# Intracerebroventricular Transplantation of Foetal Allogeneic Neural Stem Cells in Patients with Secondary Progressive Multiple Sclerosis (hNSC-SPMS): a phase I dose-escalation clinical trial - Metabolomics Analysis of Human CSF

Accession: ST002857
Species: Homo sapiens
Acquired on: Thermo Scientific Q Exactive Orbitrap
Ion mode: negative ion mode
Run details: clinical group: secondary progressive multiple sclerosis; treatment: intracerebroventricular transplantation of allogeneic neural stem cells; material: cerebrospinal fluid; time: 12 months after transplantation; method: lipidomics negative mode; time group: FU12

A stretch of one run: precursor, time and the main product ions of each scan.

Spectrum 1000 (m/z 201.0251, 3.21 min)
strong (>30%): 59.0124
medium (5-30%): 159.0140 201.0251
weak (<5%): 157.0344

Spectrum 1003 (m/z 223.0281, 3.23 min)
strong (>30%): 223.0280
weak (<5%): 74.9893 93.0000 149.0085 180.9650 194.9816 206.9976

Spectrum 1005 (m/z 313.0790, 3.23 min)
strong (>30%): 91.0207
medium (5-30%): 74.9892 92.9999
weak (<5%): 223.0283 253.1382 297.0475

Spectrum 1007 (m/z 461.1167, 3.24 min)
strong (>30%): 89.0414 371.0662
medium (5-30%): 281.0161 282.9951 339.0035 355.0352 445.0843
weak (<5%): 121.1338 149.0083 223.0282 228.9864 264.9867 291.2459 299.0276 357.0151 373.0447 375.0245 461.1165

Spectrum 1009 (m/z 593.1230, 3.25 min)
strong (>30%): 89.0414
medium (5-30%): 163.0609 223.0268 340.9837 413.0243 415.0055 431.0338 575.4326 593.1228
weak (<5%): 84.9794 85.9498

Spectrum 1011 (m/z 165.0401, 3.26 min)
strong (>30%): 149.0086
medium (5-30%): 74.9893 93.0000 165.0400
weak (<5%): 91.0207 150.0080

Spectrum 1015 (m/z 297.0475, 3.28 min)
strong (>30%): 149.0086 264.9850 297.0479
medium (5-30%): 161.9240 191.8957 281.0154 282.9945

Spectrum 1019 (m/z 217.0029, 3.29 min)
strong (>30%): 59.0124 174.9917
medium (5-30%): 217.0024
weak (<5%): 70.9838

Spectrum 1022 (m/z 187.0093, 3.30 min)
strong (>30%): 59.0124 159.0140
medium (5-30%): 117.0032 159.0504 187.0103
weak (<5%): 86.9760 115.0243 143.0186 158.0799

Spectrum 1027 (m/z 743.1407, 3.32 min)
strong (>30%): 89.0416 490.9994 653.0933
medium (5-30%): 75.9213 92.9863 593.1230 739.4485

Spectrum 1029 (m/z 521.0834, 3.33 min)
strong (>30%): 59.0123 89.0414 335.3104 340.9833 371.0686 415.0016 421.7363 430.5211 521.0874

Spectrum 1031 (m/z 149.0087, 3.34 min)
strong (>30%): 149.0085
medium (5-30%): 74.9893 93.0000
weak (<5%): 65.9971 120.9534

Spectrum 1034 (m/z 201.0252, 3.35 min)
strong (>30%): 59.0124
medium (5-30%): 157.0346 159.0139 201.0251
weak (<5%): 159.0507

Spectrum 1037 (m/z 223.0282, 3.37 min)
strong (>30%): 223.0281
weak (<5%): 74.9893 92.9998 149.0087 180.9650 194.9814 206.9968

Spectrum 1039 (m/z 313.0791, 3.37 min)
strong (>30%): 91.0207
medium (5-30%): 74.9893 93.0000
weak (<5%): 55.0068 80.9925 101.8665 199.9659 223.0287 297.0469

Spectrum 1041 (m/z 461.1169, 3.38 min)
strong (>30%): 89.0414 371.0664
medium (5-30%): 281.0161 282.9960 339.0032 355.0343 445.0853
weak (<5%): 58.0500 149.0087 223.0280 264.9843 299.0259 357.0151 375.0255 389.3807 455.6924 461.1170

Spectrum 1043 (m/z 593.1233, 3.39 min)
strong (>30%): 89.0416 593.1243
medium (5-30%): 65.0226 418.7050 545.8431

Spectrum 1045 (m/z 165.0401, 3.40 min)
strong (>30%): 149.0086
medium (5-30%): 74.9893 93.0000 165.0401
weak (<5%): 91.0207 150.0076

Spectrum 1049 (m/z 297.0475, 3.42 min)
strong (>30%): 149.0085 264.9854 297.0468
medium (5-30%): 59.9290 132.8646 133.9545 264.1424 281.0168

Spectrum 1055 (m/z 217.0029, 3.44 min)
strong (>30%): 59.0124 174.9917
medium (5-30%): 217.0025
weak (<5%): 79.0635 124.9492 132.9806 137.0114 167.9541

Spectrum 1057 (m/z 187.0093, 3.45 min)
strong (>30%): 59.0124 159.0141
medium (5-30%): 117.0030 144.9983 159.0503 187.0094
weak (<5%): 53.9884 54.0841 55.0289 63.9748

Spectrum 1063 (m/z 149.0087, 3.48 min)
strong (>30%): 149.0085
medium (5-30%): 65.0131 74.9893 92.9999
weak (<5%): 65.9970 120.9537

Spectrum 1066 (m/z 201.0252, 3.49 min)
strong (>30%): 59.0124
medium (5-30%): 159.0139 201.0247
weak (<5%): 157.0346

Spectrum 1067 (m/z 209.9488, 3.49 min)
strong (>30%): 61.9869 209.9488
weak (<5%): 90.8604 155.1379

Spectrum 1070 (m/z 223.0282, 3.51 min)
strong (>30%): 223.0280
weak (<5%): 74.9893 92.9999 149.0086 180.9652 194.9808 206.9971

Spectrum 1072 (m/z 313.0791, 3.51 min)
strong (>30%): 91.0207
medium (5-30%): 74.9894 92.9999
weak (<5%): 134.8794 147.0109 223.0282 268.7869 297.0499

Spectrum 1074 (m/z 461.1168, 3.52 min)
strong (>30%): 89.0414 371.0661
medium (5-30%): 281.0160 282.9960 339.0034 355.0368 445.0850
weak (<5%): 50.0591 50.9497 149.0081 178.0854 223.0289 250.9107 264.9852 299.0264 357.0144 375.0256 461.1161

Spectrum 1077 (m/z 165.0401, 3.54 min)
strong (>30%): 149.0086
medium (5-30%): 74.9893 92.9999 165.0401
weak (<5%): 91.0207 136.9663 150.0082

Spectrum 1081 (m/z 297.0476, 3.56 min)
strong (>30%): 149.0084 264.9852 297.0475
medium (5-30%): 52.0694 83.9295 111.1482 259.0574 281.0169

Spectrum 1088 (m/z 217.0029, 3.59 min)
strong (>30%): 59.0124 174.9917
medium (5-30%): 217.0030
weak (<5%): 73.9771 132.9790
